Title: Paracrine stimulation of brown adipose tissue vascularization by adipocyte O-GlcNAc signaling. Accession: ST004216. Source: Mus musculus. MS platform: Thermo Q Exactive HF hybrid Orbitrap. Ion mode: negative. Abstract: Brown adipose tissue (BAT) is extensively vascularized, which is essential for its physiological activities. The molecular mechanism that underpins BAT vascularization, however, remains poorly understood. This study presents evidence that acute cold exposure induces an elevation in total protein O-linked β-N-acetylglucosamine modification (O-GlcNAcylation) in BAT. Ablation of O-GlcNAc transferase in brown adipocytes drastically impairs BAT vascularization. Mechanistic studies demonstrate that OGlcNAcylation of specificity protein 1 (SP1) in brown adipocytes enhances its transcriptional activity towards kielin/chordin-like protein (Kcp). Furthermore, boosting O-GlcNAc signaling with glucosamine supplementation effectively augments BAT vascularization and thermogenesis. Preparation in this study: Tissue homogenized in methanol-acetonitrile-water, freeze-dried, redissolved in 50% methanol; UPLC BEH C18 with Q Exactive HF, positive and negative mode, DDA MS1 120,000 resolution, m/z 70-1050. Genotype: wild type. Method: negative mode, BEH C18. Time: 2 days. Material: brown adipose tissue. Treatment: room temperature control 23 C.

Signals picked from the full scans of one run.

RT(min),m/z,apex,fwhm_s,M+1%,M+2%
7.61,186.9295,1.6e4,12,-,-
7.61,508.2909,1.4e4,20,36,-
7.61,282.2072,1.4e4,3,-,-
7.61,159.9795,1.3e4,16,-,-
7.61,265.1078,1.3e4,3,-,-
7.62,570.3341,3.6e4,4,31,-
7.62,507.3372,1.9e4,2,-,-
7.62,343.2489,1.6e4,3,-,-
7.63,239.0595,2.9e5,3,-,-
7.63,301.1209,2.2e5,4,15,-
7.63,223.0282,1.1e5,3,-,-
7.63,240.0591,4.3e4,3,-,-
7.63,548.3113,3.9e4,3,30,-
7.63,241.0563,2.8e4,3,-,-
7.63,565.3028,2.7e4,3,-,-
7.63,224.0278,1.5e4,3,-,-
7.63,502.3060,1.2e4,2,-,-
7.65,249.1494,3.9e4,3,-,-
7.66,253.1807,3.1e4,9,-,-
7.67,329.2332,7.8e4,3,18,-
7.67,243.1599,1.4e4,7,-,-
7.67,259.1912,1.2e4,3,-,-
7.68,355.2488,3.4e4,4,-,-
7.68,308.2230,1.4e4,4,-,-
7.68,257.1756,1.2e4,9,-,-
7.68,357.1740,1.0e5,3,18,-
7.68,325.1478,1.9e4,7,-,-
7.69,327.1635,1.9e5,3,-,-
7.69,327.2176,2.8e4,10,32,-
7.71,369.1741,4.4e4,4,21,-
7.71,321.0768,2.6e4,3,24,-
7.71,281.1367,2.5e4,4,-,-
7.71,157.1235,2.1e4,4,-,-
7.71,262.0744,1.6e4,7,-,-
7.71,298.1270,1.1e4,2,-,-
7.72,237.1495,1.0e5,3,16,-
7.72,416.2289,7.0e4,5,22,-
7.72,389.2099,2.7e4,5,19,25
7.72,421.2205,2.6e4,5,23,-
7.72,306.1457,1.2e4,2,-,-
